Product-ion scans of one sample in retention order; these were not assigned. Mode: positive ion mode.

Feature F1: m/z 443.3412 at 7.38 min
mz=114.9152 int=36 | mz=135.1194 int=54 | mz=141.0219 int=43 | mz=145.0970 int=42 | mz=161.0840 int=43 | mz=171.0248 int=35 | mz=178.1712 int=37 | mz=179.0746 int=37 | mz=199.1373 int=36 | mz=209.1676 int=48 | mz=224.1167 int=49 | mz=233.0692 int=63 | mz=233.2210 int=43 | mz=285.1826 int=46 | mz=289.2487 int=34 | mz=315.0898 int=59 | mz=342.9304 int=34 | mz=389.1697 int=48 | mz=425.3027 int=54 | mz=427.3633 int=69 | mz=441.3098 int=77 | mz=441.3441 int=100

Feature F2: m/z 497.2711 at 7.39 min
mz=91.0574 int=5 | mz=149.1246 int=6 | mz=183.1738 int=6 | mz=194.0796 int=5 | mz=215.1767 int=6 | mz=227.0928 int=5 | mz=235.1662 int=6 | mz=243.2137 int=6 | mz=261.1103 int=7 | mz=277.1929 int=8 | mz=277.2192 int=16 | mz=278.2326 int=5 | mz=285.2471 int=5 | mz=295.2253 int=23 | mz=429.3817 int=6 | mz=441.1494 int=5 | mz=441.2073 int=11 | mz=495.2507 int=10 | mz=495.2754 int=9 | mz=495.2856 int=9 | mz=495.3571 int=8 | mz=497.2762 int=100

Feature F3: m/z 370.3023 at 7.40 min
mz=95.0105 int=9 | mz=123.1177 int=26 | mz=127.0784 int=18 | mz=159.0986 int=12 | mz=159.1143 int=29 | mz=185.0081 int=25 | mz=187.1244 int=33 | mz=190.0635 int=18 | mz=199.8886 int=7 | mz=205.1654 int=18 | mz=220.1197 int=29 | mz=233.2480 int=8 | mz=249.1937 int=18 | mz=261.2101 int=17 | mz=271.1313 int=18 | mz=323.1799 int=22 | mz=324.3237 int=20 | mz=325.2860 int=18 | mz=352.2853 int=19 | mz=368.3404 int=40 | mz=368.4182 int=17 | mz=370.2996 int=100

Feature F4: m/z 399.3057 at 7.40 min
mz=95.0841 int=7 | mz=97.0666 int=8 | mz=109.1006 int=8 | mz=152.0793 int=4 | mz=167.1463 int=6 | mz=168.9838 int=6 | mz=202.1639 int=4 | mz=209.0795 int=5 | mz=213.1573 int=7 | mz=229.1604 int=5 | mz=253.1905 int=6 | mz=255.1645 int=7 | mz=263.0705 int=5 | mz=336.3619 int=4 | mz=379.3212 int=5 | mz=382.3031 int=5 | mz=383.2486 int=5 | mz=383.3205 int=8 | mz=397.2863 int=20 | mz=397.3306 int=10 | mz=397.3697 int=4 | mz=399.3106 int=100

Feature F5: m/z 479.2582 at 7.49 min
mz=102.0557 int=4 | mz=107.0858 int=4 | mz=109.1051 int=5 | mz=111.1111 int=5 | mz=116.0775 int=4 | mz=135.1089 int=4 | mz=166.0724 int=5 | mz=175.1273 int=5 | mz=179.1102 int=4 | mz=211.0768 int=5 | mz=237.1162 int=3 | mz=247.1557 int=5 | mz=248.1541 int=4 | mz=259.2356 int=4 | mz=335.1880 int=4 | mz=383.3416 int=3 | mz=415.3182 int=4 | mz=416.3606 int=6 | mz=423.1975 int=5 | mz=477.3370 int=8 | mz=477.3971 int=5 | mz=479.2591 int=100

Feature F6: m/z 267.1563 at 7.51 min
mz=98.1044 int=56 | mz=249.1323 int=38 | mz=249.1507 int=100 | mz=259.2055 int=31

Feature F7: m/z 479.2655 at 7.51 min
mz=79.0673 int=20 | mz=95.0855 int=28 | mz=98.1059 int=19 | mz=115.0769 int=46 | mz=145.1087 int=17 | mz=150.1373 int=18 | mz=157.1184 int=18 | mz=168.0935 int=18 | mz=194.1260 int=18 | mz=223.1049 int=18 | mz=237.1523 int=27 | mz=283.1789 int=19 | mz=423.2135 int=41 | mz=432.3118 int=18 | mz=442.3170 int=18 | mz=459.3480 int=100 | mz=461.3611 int=32 | mz=462.2821 int=32 | mz=463.3183 int=19 | mz=477.3092 int=27 | mz=477.3505 int=34 | mz=479.2645 int=89

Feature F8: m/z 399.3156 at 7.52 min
mz=103.0755 int=53 | mz=113.0966 int=56 | mz=137.1187 int=53 | mz=166.0822 int=69 | mz=173.0182 int=53 | mz=173.1165 int=53 | mz=187.1509 int=51 | mz=189.1375 int=57 | mz=241.1780 int=78 | mz=255.1918 int=72 | mz=257.2383 int=71 | mz=284.2964 int=73 | mz=299.2011 int=61 | mz=353.2952 int=62 | mz=379.2028 int=74 | mz=379.2674 int=46 | mz=380.3619 int=54 | mz=381.3079 int=92 | mz=384.3335 int=56 | mz=397.2316 int=100 | mz=397.2787 int=53 | mz=397.3774 int=96

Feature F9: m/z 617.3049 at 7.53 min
mz=179.0489 int=1 | mz=179.0703 int=3 | mz=259.0294 int=4 | mz=269.1354 int=7 | mz=275.0242 int=1 | mz=287.0741 int=1 | mz=315.0932 int=11 | mz=316.1021 int=2 | mz=317.1743 int=1 | mz=333.1123 int=2 | mz=337.0907 int=1 | mz=389.1667 int=5 | mz=487.1604 int=2 | mz=488.1760 int=2 | mz=515.2476 int=2 | mz=543.2498 int=2 | mz=544.2440 int=1 | mz=561.2346 int=4 | mz=562.2161 int=1 | mz=614.4890 int=1 | mz=615.4108 int=3 | mz=617.3041 int=100

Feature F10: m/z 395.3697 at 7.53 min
mz=89.0577 int=17 | mz=97.0946 int=20 | mz=107.0879 int=15 | mz=124.1161 int=17 | mz=145.0554 int=17 | mz=145.1045 int=41 | mz=169.1036 int=16 | mz=183.1174 int=14 | mz=193.1072 int=17 | mz=198.1272 int=19 | mz=199.1499 int=19 | mz=201.1649 int=29 | mz=213.1685 int=28 | mz=237.1542 int=16 | mz=242.2062 int=16 | mz=253.1297 int=16 | mz=259.1920 int=16 | mz=275.2704 int=15 | mz=321.3142 int=16 | mz=377.3923 int=16 | mz=393.3678 int=15 | mz=395.3711 int=100

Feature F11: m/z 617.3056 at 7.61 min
mz=109.1003 int=11 | mz=117.0922 int=13 | mz=120.0261 int=14 | mz=153.1335 int=12 | mz=179.0677 int=12 | mz=245.1851 int=15 | mz=269.1201 int=12 | mz=275.0345 int=13 | mz=315.0851 int=15 | mz=317.1244 int=11 | mz=335.2455 int=12 | mz=337.1048 int=25 | mz=351.2205 int=12 | mz=387.1132 int=12 | mz=445.2319 int=13 | mz=503.3745 int=13 | mz=543.1013 int=12 | mz=545.2585 int=15 | mz=614.4684 int=17 | mz=615.3326 int=39 | mz=615.4175 int=21 | mz=617.2975 int=100

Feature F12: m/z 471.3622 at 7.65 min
mz=119.0854 int=4 | mz=135.1212 int=3 | mz=151.0808 int=3 | mz=181.1221 int=5 | mz=201.1360 int=4 | mz=216.1107 int=3 | mz=217.0690 int=3 | mz=217.0937 int=3 | mz=219.1440 int=3 | mz=246.1578 int=3 | mz=261.1151 int=5 | mz=262.1092 int=4 | mz=271.2097 int=3 | mz=341.2073 int=3 | mz=405.3144 int=3 | mz=425.3432 int=11 | mz=451.3231 int=3 | mz=452.3047 int=3 | mz=453.3376 int=5 | mz=455.3331 int=5 | mz=469.3458 int=8 | mz=471.3646 int=100

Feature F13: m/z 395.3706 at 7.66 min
mz=87.1007 int=47 | mz=95.0892 int=75 | mz=127.1059 int=58 | mz=133.1015 int=100 | mz=147.1154 int=50 | mz=153.0898 int=44 | mz=157.0873 int=50 | mz=159.0910 int=47 | mz=159.1169 int=43 | mz=163.0714 int=75 | mz=167.0750 int=51 | mz=172.1274 int=45 | mz=177.1658 int=47 | mz=188.1562 int=56 | mz=205.2021 int=50 | mz=215.1746 int=70 | mz=221.2167 int=50 | mz=285.2325 int=52 | mz=301.2159 int=43 | mz=377.3062 int=62 | mz=378.3234 int=69 | mz=393.3196 int=57

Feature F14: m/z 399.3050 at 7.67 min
mz=81.0581 int=9 | mz=93.0703 int=11 | mz=97.0676 int=14 | mz=125.0570 int=27 | mz=143.0375 int=12 | mz=143.0695 int=28 | mz=173.0702 int=8 | mz=177.1694 int=8 | mz=213.1623 int=9 | mz=215.0116 int=12 | mz=239.2115 int=8 | mz=239.2385 int=10 | mz=240.2022 int=9 | mz=240.2352 int=9 | mz=379.3284 int=12 | mz=380.3358 int=10 | mz=381.2473 int=8 | mz=381.2899 int=8 | mz=382.3051 int=11 | mz=382.3543 int=8 | mz=397.2996 int=8 | mz=399.3053 int=100

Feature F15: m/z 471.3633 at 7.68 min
mz=95.0835 int=7 | mz=163.0782 int=7 | mz=180.0313 int=8 | mz=197.0843 int=7 | mz=201.1541 int=10 | mz=215.1727 int=8 | mz=220.1939 int=9 | mz=229.1039 int=9 | mz=229.1427 int=7 | mz=246.1061 int=10 | mz=262.1166 int=11 | mz=366.3234 int=7 | mz=371.2525 int=8 | mz=395.2449 int=8 | mz=426.3661 int=7 | mz=453.3489 int=8 | mz=454.3473 int=7 | mz=455.3355 int=11 | mz=469.2662 int=13 | mz=469.3248 int=13 | mz=469.3663 int=19 | mz=471.3602 int=100

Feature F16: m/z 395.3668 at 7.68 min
mz=109.1056 int=36 | mz=111.1195 int=47 | mz=112.1143 int=40 | mz=113.0604 int=36 | mz=139.1038 int=36 | mz=141.0942 int=45 | mz=147.1178 int=49 | mz=159.1115 int=86 | mz=161.1409 int=45 | mz=163.1391 int=46 | mz=175.1492 int=39 | mz=179.1796 int=44 | mz=197.1326 int=51 | mz=213.1612 int=40 | mz=226.8270 int=37 | mz=263.2852 int=46 | mz=289.2225 int=38 | mz=361.2664 int=42 | mz=377.2079 int=45 | mz=393.2048 int=52 | mz=393.2590 int=72 | mz=393.3195 int=100

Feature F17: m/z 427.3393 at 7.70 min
mz=97.1040 int=13 | mz=98.0700 int=7 | mz=109.1040 int=8 | mz=121.0777 int=8 | mz=153.0955 int=8 | mz=157.0676 int=7 | mz=162.1274 int=7 | mz=182.1212 int=8 | mz=198.1295 int=9 | mz=204.1817 int=7 | mz=207.1275 int=7 | mz=225.0674 int=8 | mz=247.2458 int=7 | mz=311.0917 int=9 | mz=367.2982 int=7 | mz=393.2447 int=7 | mz=407.3370 int=9 | mz=409.3366 int=16 | mz=411.3387 int=10 | mz=425.3106 int=34 | mz=425.3452 int=23 | mz=427.3410 int=100

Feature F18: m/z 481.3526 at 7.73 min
mz=109.0642 int=3 | mz=127.1444 int=2 | mz=152.9964 int=3 | mz=159.1159 int=3 | mz=171.1117 int=3 | mz=197.1098 int=3 | mz=199.0913 int=2 | mz=207.1029 int=3 | mz=227.0758 int=3 | mz=228.2046 int=3 | mz=239.2311 int=2 | mz=279.2913 int=2 | mz=311.2710 int=3 | mz=335.2634 int=2 | mz=349.2299 int=2 | mz=359.1740 int=2 | mz=393.2341 int=2 | mz=461.3956 int=3 | mz=463.3126 int=3 | mz=479.2739 int=3 | mz=479.3197 int=19 | mz=481.3514 int=100

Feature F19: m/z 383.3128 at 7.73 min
mz=95.0790 int=24 | mz=100.0450 int=13 | mz=100.0749 int=12 | mz=103.0419 int=14 | mz=109.1110 int=13 | mz=123.1203 int=14 | mz=151.1003 int=16 | mz=163.1501 int=21 | mz=188.9964 int=13 | mz=194.1049 int=13 | mz=214.1655 int=15 | mz=245.1179 int=13 | mz=268.2670 int=14 | mz=296.2942 int=14 | mz=303.2986 int=13 | mz=311.1721 int=15 | mz=322.3164 int=13 | mz=329.2033 int=16 | mz=338.3470 int=48 | mz=381.1249 int=16 | mz=381.2479 int=27 | mz=383.3164 int=100

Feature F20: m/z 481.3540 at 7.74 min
mz=109.0902 int=3 | mz=125.0456 int=3 | mz=133.0866 int=3 | mz=185.0779 int=3 | mz=189.0861 int=3 | mz=193.0544 int=2 | mz=201.1084 int=3 | mz=227.1207 int=4 | mz=317.2601 int=3 | mz=321.2348 int=2 | mz=363.3033 int=3 | mz=443.2642 int=2 | mz=461.3403 int=3 | mz=463.3159 int=2 | mz=463.3915 int=3 | mz=464.3869 int=4 | mz=465.3971 int=2 | mz=466.3277 int=3 | mz=466.4178 int=2 | mz=477.8379 int=3 | mz=479.3303 int=11 | mz=481.3518 int=100

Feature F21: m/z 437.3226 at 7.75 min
mz=149.1279 int=8 | mz=157.0972 int=6 | mz=159.0760 int=7 | mz=161.1349 int=7 | mz=175.1064 int=9 | mz=184.1431 int=7 | mz=188.1392 int=7 | mz=189.1144 int=7 | mz=189.1550 int=5 | mz=201.1625 int=5 | mz=215.1720 int=5 | mz=245.1285 int=8 | mz=305.2285 int=7 | mz=311.2760 int=17 | mz=312.2700 int=13 | mz=324.2878 int=7 | mz=401.3255 int=7 | mz=404.3216 int=7 | mz=417.3289 int=7 | mz=420.3362 int=7 | mz=435.2629 int=31 | mz=437.3232 int=100

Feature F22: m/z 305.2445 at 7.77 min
mz=121.0640 int=22 | mz=201.1353 int=21 | mz=219.1347 int=13 | mz=222.1093 int=20 | mz=225.1606 int=5 | mz=261.1375 int=19 | mz=305.2407 int=100

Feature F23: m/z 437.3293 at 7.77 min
mz=109.0488 int=10 | mz=137.0920 int=9 | mz=139.1140 int=14 | mz=157.1171 int=13 | mz=164.0854 int=10 | mz=174.1452 int=9 | mz=199.1476 int=9 | mz=201.1572 int=9 | mz=205.1566 int=9 | mz=231.2058 int=17 | mz=236.1718 int=14 | mz=245.1650 int=9 | mz=284.2635 int=11 | mz=297.2390 int=10 | mz=311.2774 int=23 | mz=363.1951 int=13 | mz=378.1335 int=9 | mz=419.3571 int=15 | mz=420.3433 int=12 | mz=435.2644 int=13 | mz=435.3406 int=19 | mz=437.3257 int=100

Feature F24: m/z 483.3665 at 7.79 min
mz=97.1048 int=13 | mz=109.1031 int=9 | mz=125.0979 int=26 | mz=135.1195 int=10 | mz=157.1055 int=9 | mz=171.0689 int=9 | mz=171.1045 int=22 | mz=181.0905 int=8 | mz=227.1460 int=14 | mz=257.1295 int=8 | mz=265.1472 int=12 | mz=305.2659 int=9 | mz=327.1672 int=9 | mz=359.2992 int=10 | mz=427.3641 int=11 | mz=463.3125 int=8 | mz=465.3312 int=8 | mz=465.3774 int=11 | mz=481.2227 int=8 | mz=481.2712 int=8 | mz=481.3549 int=40 | mz=483.3617 int=100

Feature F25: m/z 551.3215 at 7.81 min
mz=95.0899 int=2 | mz=211.1010 int=5 | mz=235.0826 int=3 | mz=258.1389 int=3 | mz=321.1703 int=2 | mz=339.2845 int=2 | mz=362.2984 int=2 | mz=380.2760 int=2 | mz=389.2794 int=2 | mz=449.2494 int=5 | mz=450.2246 int=2 | mz=451.2788 int=7 | mz=477.1782 int=3 | mz=477.2526 int=6 | mz=478.2567 int=3 | mz=495.2551 int=4 | mz=496.2174 int=4 | mz=500.5576 int=2 | mz=549.2398 int=3 | mz=549.2952 int=4 | mz=549.3762 int=46 | mz=551.3230 int=100

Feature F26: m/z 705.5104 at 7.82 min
mz=175.1506 int=2 | mz=176.0987 int=3 | mz=227.1241 int=2 | mz=252.1393 int=2 | mz=327.1413 int=2 | mz=337.1192 int=3 | mz=365.0405 int=2 | mz=365.0841 int=6 | mz=365.1357 int=22 | mz=366.1285 int=5 | mz=391.2254 int=3 | mz=523.4475 int=2 | mz=540.4517 int=3 | mz=541.4590 int=5 | mz=542.4366 int=6 | mz=542.4722 int=3 | mz=543.4409 int=3 | mz=702.4139 int=2 | mz=703.4113 int=2 | mz=703.4451 int=3 | mz=703.4782 int=3 | mz=705.5136 int=100

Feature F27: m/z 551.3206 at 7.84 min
mz=111.0820 int=3 | mz=147.1214 int=3 | mz=177.0687 int=2 | mz=206.0974 int=3 | mz=207.1139 int=3 | mz=260.1731 int=3 | mz=261.1111 int=3 | mz=267.0984 int=2 | mz=279.2020 int=3 | mz=281.2193 int=4 | mz=321.1731 int=4 | mz=365.3384 int=3 | mz=378.1964 int=3 | mz=385.4517 int=2 | mz=435.2370 int=3 | mz=451.1775 int=3 | mz=495.2582 int=3 | mz=513.3436 int=3 | mz=521.4717 int=3 | mz=549.2788 int=3 | mz=549.3745 int=38 | mz=551.3152 int=100

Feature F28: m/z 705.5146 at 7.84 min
mz=91.0494 int=5 | mz=139.0765 int=5 | mz=239.1781 int=5 | mz=297.1765 int=5 | mz=311.3195 int=5 | mz=318.2140 int=4 | mz=337.1163 int=5 | mz=365.0904 int=8 | mz=365.1325 int=50 | mz=366.1337 int=9 | mz=375.3169 int=4 | mz=540.4395 int=11 | mz=541.4291 int=5 | mz=541.4613 int=11 | mz=542.4364 int=14 | mz=543.3514 int=7 | mz=689.4396 int=5 | mz=702.5240 int=5 | mz=703.4426 int=13 | mz=703.5002 int=5 | mz=703.5753 int=9 | mz=705.5150 int=100

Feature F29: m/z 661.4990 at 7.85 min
mz=83.0847 int=62 | mz=117.0953 int=91 | mz=175.1247 int=100 | mz=183.1497 int=52 | mz=227.1211 int=50 | mz=233.1348 int=57 | mz=233.1730 int=96 | mz=234.1310 int=54 | mz=277.2210 int=48 | mz=279.1763 int=52 | mz=285.2691 int=48 | mz=291.2115 int=67 | mz=316.2112 int=49 | mz=334.1634 int=47 | mz=337.1045 int=60 | mz=347.2656 int=53 | mz=360.2422 int=52 | mz=410.2534 int=50 | mz=459.2747 int=50 | mz=625.4475 int=55 | mz=659.3292 int=88 | mz=659.5605 int=65

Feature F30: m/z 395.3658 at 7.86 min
mz=95.0779 int=7 | mz=105.0704 int=10 | mz=133.0925 int=8 | mz=135.1225 int=9 | mz=145.1019 int=10 | mz=159.1113 int=12 | mz=160.1236 int=9 | mz=163.1205 int=9 | mz=164.1498 int=9 | mz=197.1347 int=6 | mz=201.1695 int=11 | mz=227.1799 int=9 | mz=229.1925 int=11 | mz=239.0896 int=7 | mz=255.1922 int=11 | mz=257.2271 int=16 | mz=261.2639 int=14 | mz=269.2181 int=10 | mz=375.2692 int=8 | mz=380.3336 int=7 | mz=393.3505 int=9 | mz=395.3622 int=100

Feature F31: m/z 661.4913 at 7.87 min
mz=101.0922 int=4 | mz=117.0919 int=5 | mz=173.1121 int=4 | mz=175.1325 int=7 | mz=186.1283 int=4 | mz=189.1270 int=3 | mz=215.1122 int=4 | mz=227.0882 int=3 | mz=233.1711 int=6 | mz=236.1001 int=4 | mz=255.1576 int=3 | mz=295.2286 int=4 | mz=303.2176 int=4 | mz=335.2154 int=4 | mz=351.2598 int=3 | mz=389.2476 int=4 | mz=448.2975 int=4 | mz=505.3566 int=3 | mz=612.4199 int=3 | mz=658.4543 int=4 | mz=659.3608 int=3 | mz=661.4830 int=100

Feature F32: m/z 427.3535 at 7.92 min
mz=95.0841 int=33 | mz=97.0932 int=46 | mz=109.0666 int=32 | mz=121.1019 int=57 | mz=159.1106 int=38 | mz=163.1485 int=48 | mz=175.1468 int=41 | mz=177.1395 int=33 | mz=188.1546 int=35 | mz=191.1708 int=40 | mz=203.1741 int=79 | mz=206.2088 int=32 | mz=215.1724 int=61 | mz=367.3155 int=33 | mz=383.3284 int=35 | mz=407.3581 int=54 | mz=408.3770 int=39 | mz=409.3337 int=33 | mz=411.3450 int=48 | mz=425.2670 int=52 | mz=425.3799 int=100 | mz=427.3478 int=74

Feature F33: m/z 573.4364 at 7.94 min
mz=125.0932 int=6 | mz=177.1087 int=6 | mz=193.1151 int=7 | mz=227.1196 int=9 | mz=239.0192 int=8 | mz=257.0318 int=24 | mz=258.0328 int=9 | mz=261.0824 int=7 | mz=261.1077 int=9 | mz=277.2058 int=7 | mz=313.0983 int=13 | mz=337.0754 int=10 | mz=337.1060 int=26 | mz=341.2522 int=7 | mz=365.1423 int=13 | mz=381.1900 int=6 | mz=444.2346 int=8 | mz=499.2659 int=7 | mz=571.3342 int=8 | mz=571.3931 int=6 | mz=571.4235 int=9 | mz=573.4329 int=100

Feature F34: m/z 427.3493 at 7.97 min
mz=97.0763 int=24 | mz=97.1058 int=27 | mz=147.1218 int=23 | mz=177.1449 int=27 | mz=181.1299 int=23 | mz=187.1454 int=37 | mz=188.1523 int=27 | mz=203.1509 int=26 | mz=203.1736 int=23 | mz=204.1848 int=22 | mz=242.1651 int=23 | mz=247.1566 int=25 | mz=267.2113 int=33 | mz=275.1695 int=23 | mz=303.2250 int=26 | mz=381.3046 int=22 | mz=407.3083 int=30 | mz=409.3257 int=26 | mz=412.3616 int=35 | mz=425.3489 int=47 | mz=425.3795 int=100 | mz=427.3511 int=85

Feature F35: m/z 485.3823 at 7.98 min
mz=111.1139 int=2 | mz=143.1041 int=2 | mz=161.0831 int=3 | mz=171.0590 int=2 | mz=210.0978 int=1 | mz=210.1929 int=2 | mz=299.0252 int=2 | mz=316.2317 int=2 | mz=317.0623 int=2 | mz=339.2916 int=1 | mz=391.3061 int=2 | mz=433.4251 int=2 | mz=435.3546 int=1 | mz=441.3049 int=2 | mz=442.3592 int=1 | mz=465.3493 int=5 | mz=466.3091 int=1 | mz=466.4039 int=2 | mz=467.3039 int=2 | mz=482.3511 int=1 | mz=483.3681 int=7 | mz=485.3800 int=100

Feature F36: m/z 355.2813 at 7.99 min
mz=123.1102 int=14 | mz=125.1012 int=17 | mz=127.0904 int=12 | mz=127.1504 int=16 | mz=151.1288 int=13 | mz=183.0988 int=17 | mz=214.1385 int=10 | mz=241.2101 int=6 | mz=249.1564 int=12 | mz=279.2447 int=15 | mz=314.2893 int=15 | mz=315.2922 int=9 | mz=321.2838 int=17 | mz=331.0187 int=6 | mz=332.8491 int=11 | mz=333.1888 int=9 | mz=337.2681 int=10 | mz=339.3313 int=14 | mz=353.2528 int=9 | mz=353.2768 int=14 | mz=353.3064 int=36 | mz=355.2773 int=100

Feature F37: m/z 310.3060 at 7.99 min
mz=100.0770 int=10 | mz=193.1456 int=13 | mz=211.1749 int=10 | mz=212.1976 int=6 | mz=241.1908 int=16 | mz=253.2051 int=10 | mz=256.2610 int=5 | mz=257.1070 int=14 | mz=275.2774 int=12 | mz=293.2184 int=14 | mz=308.1979 int=9 | mz=308.2905 int=13 | mz=310.3066 int=100

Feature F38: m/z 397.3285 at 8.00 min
mz=118.0748 int=2 | mz=119.0822 int=3 | mz=121.0901 int=2 | mz=123.1169 int=2 | mz=133.1046 int=3 | mz=139.0652 int=2 | mz=145.1009 int=3 | mz=149.1322 int=2 | mz=158.1056 int=2 | mz=159.1148 int=3 | mz=171.1136 int=2 | mz=187.1459 int=2 | mz=200.1393 int=2 | mz=211.1417 int=2 | mz=234.2447 int=2 | mz=239.1863 int=2 | mz=281.1771 int=2 | mz=339.3278 int=2 | mz=367.2943 int=1 | mz=379.3262 int=4 | mz=395.3578 int=4 | mz=397.3263 int=100

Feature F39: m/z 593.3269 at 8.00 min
mz=97.0990 int=5 | mz=194.0840 int=5 | mz=219.1100 int=5 | mz=238.1764 int=5 | mz=252.1327 int=5 | mz=257.0264 int=4 | mz=310.3099 int=5 | mz=313.2423 int=5 | mz=369.0888 int=8 | mz=391.2153 int=5 | mz=393.3298 int=5 | mz=400.3423 int=5 | mz=407.1289 int=5 | mz=437.1945 int=6 | mz=493.3202 int=5 | mz=519.2494 int=5 | mz=537.2664 int=5 | mz=538.2737 int=9 | mz=590.4016 int=4 | mz=591.3151 int=6 | mz=591.3732 int=8 | mz=593.3230 int=100

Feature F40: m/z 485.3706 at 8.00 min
mz=100.0797 int=56 | mz=143.1106 int=69 | mz=167.0991 int=49 | mz=183.1385 int=70 | mz=191.1845 int=50 | mz=212.1324 int=46 | mz=225.1317 int=46 | mz=239.2526 int=42 | mz=249.1940 int=53 | mz=281.2883 int=33 | mz=307.1715 int=64 | mz=321.3086 int=36 | mz=325.2056 int=100 | mz=326.2909 int=44 | mz=339.2512 int=65 | mz=353.2148 int=57 | mz=440.2190 int=53 | mz=447.3164 int=34 | mz=467.3861 int=46 | mz=482.4317 int=33 | mz=483.3096 int=71 | mz=483.3664 int=85

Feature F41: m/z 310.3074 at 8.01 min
mz=114.0976 int=61 | mz=127.1075 int=64 | mz=156.1393 int=79 | mz=157.0851 int=61 | mz=181.1295 int=76 | mz=192.0676 int=46 | mz=205.1933 int=49 | mz=208.1054 int=100 | mz=212.1294 int=58 | mz=213.1608 int=81 | mz=217.1700 int=94 | mz=237.1127 int=51 | mz=243.2125 int=69 | mz=293.2684 int=49

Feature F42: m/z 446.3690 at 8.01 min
mz=109.0850 int=56 | mz=149.1304 int=53 | mz=160.1208 int=51 | mz=180.0664 int=75 | mz=216.1130 int=82 | mz=264.2057 int=47 | mz=315.0833 int=82 | mz=334.1090 int=75 | mz=369.3595 int=55 | mz=391.3199 int=50 | mz=399.3396 int=55 | mz=399.3644 int=53 | mz=408.4296 int=50 | mz=409.3317 int=54 | mz=425.3214 int=57 | mz=427.3535 int=100 | mz=428.2711 int=61 | mz=428.3604 int=86 | mz=429.3035 int=49 | mz=429.3601 int=75 | mz=444.3181 int=70 | mz=446.3742 int=85

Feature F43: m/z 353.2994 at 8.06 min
mz=95.0853 int=21 | mz=109.1034 int=36 | mz=115.0674 int=21 | mz=119.0832 int=21 | mz=140.0956 int=22 | mz=152.0931 int=19 | mz=175.1471 int=19 | mz=191.0846 int=24 | mz=230.1379 int=10 | mz=245.1990 int=23 | mz=245.2373 int=27 | mz=279.1859 int=11 | mz=279.2200 int=16 | mz=281.1460 int=15 | mz=326.3481 int=29 | mz=331.2638 int=12 | mz=332.2569 int=14 | mz=333.1649 int=11 | mz=337.2961 int=14 | mz=351.1294 int=14 | mz=351.1859 int=17 | mz=353.2948 int=100

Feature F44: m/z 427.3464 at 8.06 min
mz=109.1045 int=62 | mz=119.0794 int=23 | mz=132.0788 int=19 | mz=141.0096 int=21 | mz=185.1246 int=25 | mz=209.1308 int=16 | mz=215.1488 int=22 | mz=215.1794 int=19 | mz=240.1471 int=20 | mz=243.1627 int=17 | mz=243.1875 int=17 | mz=253.1783 int=21 | mz=281.1985 int=16 | mz=287.1937 int=36 | mz=324.2828 int=16 | mz=350.1777 int=17 | mz=407.3400 int=17 | mz=408.3528 int=16 | mz=409.3414 int=23 | mz=425.2836 int=19 | mz=425.3340 int=29 | mz=427.3509 int=100

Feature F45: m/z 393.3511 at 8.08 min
mz=95.0855 int=63 | mz=105.0635 int=53 | mz=107.0731 int=53 | mz=109.0962 int=59 | mz=119.0793 int=46 | mz=139.1459 int=46 | mz=151.0266 int=57 | mz=163.1494 int=61 | mz=165.1483 int=52 | mz=173.1359 int=100 | mz=180.1824 int=50 | mz=189.1621 int=48 | mz=195.1276 int=51 | mz=247.2614 int=50 | mz=251.0788 int=45 | mz=253.1842 int=49 | mz=269.1247 int=50 | mz=273.2272 int=50 | mz=299.2760 int=45 | mz=309.2546 int=57 | mz=359.3430 int=47 | mz=391.2891 int=91

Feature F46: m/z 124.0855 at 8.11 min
mz=123.0992 int=11 | mz=124.0852 int=100

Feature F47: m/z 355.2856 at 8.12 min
mz=118.0704 int=5 | mz=159.1104 int=15 | mz=163.1496 int=16 | mz=273.1236 int=13 | mz=310.2934 int=7 | mz=331.2960 int=42 | mz=335.2994 int=10 | mz=353.1881 int=13 | mz=353.2968 int=24 | mz=355.2807 int=100

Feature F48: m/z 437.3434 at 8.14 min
mz=121.0992 int=100 | mz=149.1288 int=32 | mz=159.1129 int=37 | mz=168.0952 int=29 | mz=191.1741 int=28 | mz=201.1534 int=36 | mz=211.1034 int=27 | mz=221.0746 int=40 | mz=229.1515 int=60 | mz=241.1501 int=43 | mz=269.2230 int=40 | mz=277.2114 int=26 | mz=279.1817 int=35 | mz=338.0827 int=26 | mz=351.2155 int=26 | mz=361.2235 int=25 | mz=397.3022 int=30 | mz=403.3958 int=31 | mz=407.3239 int=40 | mz=419.2697 int=37 | mz=421.3070 int=55 | mz=421.3727 int=36

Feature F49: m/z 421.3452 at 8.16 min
mz=96.8685 int=11 | mz=161.1182 int=11 | mz=179.1456 int=12 | mz=180.9900 int=28 | mz=201.1501 int=12 | mz=203.1855 int=10 | mz=216.1835 int=11 | mz=231.1940 int=10 | mz=240.1842 int=11 | mz=259.2011 int=12 | mz=275.1772 int=10 | mz=283.2477 int=13 | mz=293.1050 int=10 | mz=310.2332 int=9 | mz=311.0775 int=13 | mz=325.1946 int=12 | mz=339.2586 int=9 | mz=341.2853 int=12 | mz=349.2739 int=10 | mz=403.3260 int=10 | mz=419.3194 int=10 | mz=421.3496 int=100

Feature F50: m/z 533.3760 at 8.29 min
mz=90.9810 int=3 | mz=107.0890 int=2 | mz=165.0896 int=2 | mz=195.0810 int=2 | mz=195.1010 int=7 | mz=229.1350 int=3 | mz=231.1628 int=3 | mz=245.2214 int=2 | mz=252.1154 int=2 | mz=282.2749 int=2 | mz=285.0080 int=2 | mz=339.2798 int=2 | mz=339.3147 int=3 | mz=343.2577 int=4 | mz=355.2870 int=2 | mz=361.2546 int=3 | mz=486.3166 int=2 | mz=517.3962 int=3 | mz=530.3257 int=2 | mz=531.3593 int=9 | mz=531.3943 int=7 | mz=533.3807 int=100

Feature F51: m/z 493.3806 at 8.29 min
mz=97.0628 int=56 | mz=107.0867 int=54 | mz=109.1022 int=64 | mz=137.1254 int=63 | mz=162.1351 int=54 | mz=179.0827 int=59 | mz=181.1253 int=86 | mz=207.1749 int=69 | mz=225.1633 int=70 | mz=260.2131 int=91 | mz=261.2002 int=83 | mz=270.2814 int=67 | mz=353.2745 int=81 | mz=365.2993 int=63 | mz=401.3426 int=73 | mz=402.3275 int=71 | mz=415.3536 int=57 | mz=475.2407 int=61 | mz=475.3205 int=59 | mz=476.3763 int=59 | mz=478.3732 int=96 | mz=491.3499 int=100

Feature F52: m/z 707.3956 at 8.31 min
mz=99.0752 int=5 | mz=115.0721 int=7 | mz=117.0890 int=18 | mz=175.1308 int=31 | mz=176.1378 int=9 | mz=195.1465 int=6 | mz=204.1541 int=6 | mz=217.1786 int=6 | mz=233.1675 int=14 | mz=262.1957 int=7 | mz=291.2198 int=9 | mz=365.1257 int=10 | mz=405.2838 int=8 | mz=521.1833 int=8 | mz=541.4030 int=5 | mz=578.2580 int=5 | mz=651.3267 int=5 | mz=704.5229 int=5 | mz=705.3791 int=5 | mz=705.4372 int=6 | mz=705.5132 int=6 | mz=707.3919 int=100

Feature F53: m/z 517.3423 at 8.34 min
mz=141.0162 int=9 | mz=143.1021 int=7 | mz=186.1216 int=5 | mz=195.1240 int=5 | mz=212.1085 int=8 | mz=277.0735 int=6 | mz=319.1819 int=8 | mz=335.8654 int=2 | mz=397.2897 int=5 | mz=397.3667 int=5 | mz=404.2993 int=3 | mz=429.3185 int=5 | mz=458.2855 int=3 | mz=473.3618 int=7 | mz=489.3485 int=9 | mz=498.4171 int=4 | mz=502.3719 int=3 | mz=502.4507 int=6 | mz=514.4129 int=5 | mz=515.3145 int=10 | mz=515.3768 int=15 | mz=517.3455 int=100

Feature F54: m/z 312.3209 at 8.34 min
mz=111.1182 int=4 | mz=123.1188 int=6 | mz=125.0894 int=4 | mz=149.0604 int=2 | mz=163.1443 int=4 | mz=171.1088 int=3 | mz=187.1491 int=2 | mz=241.2217 int=7 | mz=253.8308 int=2 | mz=265.1739 int=3 | mz=277.2184 int=5 | mz=293.1751 int=2 | mz=295.1939 int=2 | mz=308.8972 int=3 | mz=310.2631 int=2 | mz=312.3238 int=100

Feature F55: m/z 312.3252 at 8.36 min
mz=88.0817 int=3 | mz=149.0614 int=9 | mz=150.0972 int=4 | mz=152.1191 int=9 | mz=194.1605 int=8 | mz=195.1714 int=8 | mz=217.1705 int=10 | mz=293.2087 int=5 | mz=293.2965 int=8 | mz=294.2840 int=7 | mz=310.2803 int=9 | mz=312.3264 int=100

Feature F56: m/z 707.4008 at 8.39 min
mz=117.0889 int=5 | mz=233.1737 int=3 | mz=297.0199 int=3 | mz=313.0181 int=3 | mz=337.0508 int=6 | mz=337.0994 int=41 | mz=338.1049 int=8 | mz=365.1329 int=9 | mz=371.3177 int=5 | mz=423.2374 int=3 | mz=447.1350 int=4 | mz=505.3037 int=4 | mz=506.2694 int=3 | mz=523.2132 int=3 | mz=539.2042 int=3 | mz=579.2628 int=3 | mz=614.3641 int=3 | mz=651.2750 int=3 | mz=651.3345 int=9 | mz=704.5436 int=3 | mz=705.4326 int=4 | mz=707.3956 int=100

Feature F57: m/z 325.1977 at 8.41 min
mz=99.0453 int=6 | mz=126.1012 int=7 | mz=143.0956 int=4 | mz=211.0698 int=7 | mz=269.1174 int=4 | mz=270.1291 int=7 | mz=307.3035 int=4 | mz=323.1538 int=3 | mz=323.2970 int=4 | mz=323.3329 int=3 | mz=325.1966 int=100

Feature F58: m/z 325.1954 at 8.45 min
mz=149.1301 int=5 | mz=270.1555 int=3 | mz=271.0415 int=5 | mz=323.1910 int=4 | mz=323.3222 int=8 | mz=325.1992 int=100

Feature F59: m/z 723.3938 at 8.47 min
mz=177.1160 int=2 | mz=337.0902 int=4 | mz=421.2014 int=2 | mz=442.2484 int=2 | mz=465.2138 int=3 | mz=481.1270 int=3 | mz=491.1922 int=2 | mz=499.1479 int=5 | mz=521.2739 int=6 | mz=537.1893 int=3 | mz=555.1650 int=3 | mz=555.2058 int=6 | mz=582.1692 int=2 | mz=611.2686 int=5 | mz=612.2596 int=2 | mz=667.3002 int=10 | mz=667.3304 int=11 | mz=668.3237 int=3 | mz=720.4756 int=3 | mz=721.4158 int=2 | mz=721.4624 int=4 | mz=723.3922 int=100

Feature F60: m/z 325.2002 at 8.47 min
mz=227.0853 int=6 | mz=305.3293 int=10 | mz=323.3103 int=8 | mz=325.1971 int=100

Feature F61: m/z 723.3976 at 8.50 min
mz=164.0813 int=9 | mz=227.1211 int=13 | mz=233.1648 int=9 | mz=303.2224 int=8 | mz=311.0796 int=9 | mz=335.1529 int=8 | mz=337.1064 int=7 | mz=377.2168 int=8 | mz=411.3517 int=13 | mz=453.1409 int=9 | mz=469.2320 int=10 | mz=481.3678 int=11 | mz=485.3348 int=8 | mz=499.1466 int=12 | mz=517.3376 int=9 | mz=555.2078 int=10 | mz=613.1653 int=8 | mz=659.3867 int=8 | mz=667.3178 int=8 | mz=721.4061 int=18 | mz=721.4827 int=20 | mz=723.3943 int=100

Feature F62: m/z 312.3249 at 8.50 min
mz=107.0613 int=24 | mz=159.0731 int=18 | mz=159.1186 int=12 | mz=178.9878 int=7 | mz=188.1754 int=17 | mz=191.1041 int=16 | mz=193.1588 int=17 | mz=212.1920 int=26 | mz=271.2547 int=16 | mz=271.2760 int=24 | mz=275.1439 int=19 | mz=310.3069 int=13 | mz=312.3292 int=100

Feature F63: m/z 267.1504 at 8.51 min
mz=95.0829 int=95 | mz=221.0992 int=76 | mz=231.1899 int=88 | mz=249.1510 int=100 | mz=251.1394 int=41

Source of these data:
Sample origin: Homo sapiens
MS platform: maXis
Preparation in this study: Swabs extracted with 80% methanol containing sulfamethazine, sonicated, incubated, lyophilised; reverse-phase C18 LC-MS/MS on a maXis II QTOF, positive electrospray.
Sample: extract: 80% methanol; treatment: decomposition of donor body outdoors; method: reverse phase C18, positive ESI, maXis II; clinical group: deceased; material: skin swab
Title: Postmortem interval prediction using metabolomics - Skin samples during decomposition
